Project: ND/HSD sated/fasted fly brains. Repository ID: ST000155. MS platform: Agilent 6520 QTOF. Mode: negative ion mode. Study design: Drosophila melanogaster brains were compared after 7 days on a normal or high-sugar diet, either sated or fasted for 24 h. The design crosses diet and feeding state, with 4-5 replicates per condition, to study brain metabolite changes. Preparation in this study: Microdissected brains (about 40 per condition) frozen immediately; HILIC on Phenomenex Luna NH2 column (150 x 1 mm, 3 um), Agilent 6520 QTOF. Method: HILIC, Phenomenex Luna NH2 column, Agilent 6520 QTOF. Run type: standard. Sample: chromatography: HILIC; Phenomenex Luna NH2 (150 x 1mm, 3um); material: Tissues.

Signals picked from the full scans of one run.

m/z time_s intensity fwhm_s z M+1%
339.035 6 6.8e2 6 - -
263.040 8 6.6e2 9 - -
286.104 10 6.3e2 27 - -
195.038 12 5.9e2 4 - -
345.009 14 5.5e2 12 - -
192.905 15 1.0e3 9 - -
138.934 16 6.2e2 18 - -
351.094 17 5.0e2 13 - -
354.851 18 5.3e2 14 - -
325.019 19 8.7e2 18 - -
209.932 19 8.2e2 57 - -
233.043 19 6.6e2 20 - -
168.963 19 6.5e2 9 - -
262.073 19 5.1e2 9 - -
116.999 20 7.6e2 15 - -
281.247 20 7.1e2 60 - -
327.016 20 6.4e2 12 - -
474.841 20 6.3e2 32 - -
225.082 21 5.1e2 11 - -
337.901 22 5.6e2 14 - -
256.238 23 8.1e2 6 - -
211.063 23 5.3e2 8 - -
68.996 24 4.9e2 11 - -
205.161 25 7.2e2 14 - -
366.890 26 7.7e2 8 - -
209.935 26 6.4e2 8 - -
351.098 26 5.6e2 9 - -
227.204 27 6.9e2 12 - -
171.100 27 6.0e2 20 - -
287.913 28 1.2e3 10 - -
294.889 30 8.6e2 74 - -
233.047 30 7.7e2 11 - -
94.980 30 6.8e2 24 - -
312.986 30 6.8e2 26 - -
827.990 30 5.6e2 16 - -
1003.932 30 5.2e2 21 - -
212.915 31 8.6e2 21 - -
337.897 31 5.7e2 25 - -
275.105 31 5.5e2 10 - -
339.034 32 7.9e2 44 - -
969.000 34 8.3e2 64 - -
212.912 35 8.2e2 18 - -
256.234 35 7.9e2 21 - -
442.861 35 5.2e2 15 - -
227.201 36 7.6e2 20 - -
205.158 36 7.2e2 37 - -
430.829 37 4.9e2 10 - -
180.991 38 4.9e2 14 - -
275.104 39 6.3e2 8 - -
268.900 39 5.6e2 26 - -
866.006 39 5.4e2 28 - -
262.069 40 5.2e2 16 - -
257.925 40 5.0e2 36 - -
312.901 41 9.2e2 43 - -
794.010 41 6.9e2 47 - -
271.083 42 6.2e2 6 - -
152.034 42 5.7e2 16 - -
250.146 42 5.0e2 13 - -
474.845 43 6.6e2 9 - -
262.074 43 6.0e2 17 - -
174.058 43 5.5e2 25 - -
194.934 44 8.4e2 28 - -
135.971 44 7.8e2 19 - -
139.006 45 9.6e2 96 - -
284.265 45 6.7e2 41 - -
117.000 45 4.9e2 23 - -
289.908 46 5.5e2 47 - -
908.054 46 5.0e2 41 - -
388.817 47 6.7e2 15 - -
881.030 47 5.2e2 16 - -
98.950 48 5.0e2 9 - -
68.995 49 5.2e2 9 - -
233.045 51 8.9e2 8 - -
311.904 51 7.9e2 16 - -
272.880 51 7.1e2 34 - -
211.064 51 6.1e2 5 - -
474.845 51 5.7e2 6 - -
150.935 52 1.1e3 21 - -
354.856 52 6.6e2 13 - -
129.092 54 9.1e2 31 - -
212.916 54 7.6e2 10 - -
227.203 54 6.7e2 11 - -
275.110 54 5.5e2 11 - -
341.025 55 5.6e2 9 - -
132.995 56 5.2e2 9 - -
330.990 58 6.8e2 8 - -
351.092 58 5.1e2 16 - -
855.978 59 5.1e2 54 - -
396.864 60 9.0e2 58 - -
212.912 60 7.4e2 7 - -
185.154 60 5.4e2 16 - -
274.879 62 1.0e3 32 - -
233.044 63 1.0e3 40 - -
271.086 63 6.9e2 24 - -
417.074 64 7.4e2 19 - -
275.105 64 6.0e2 17 - -
366.886 65 1.1e3 36 - -
335.899 65 6.4e2 37 - -
286.106 68 6.9e2 14 - -
161.027 68 5.2e2 26 - -
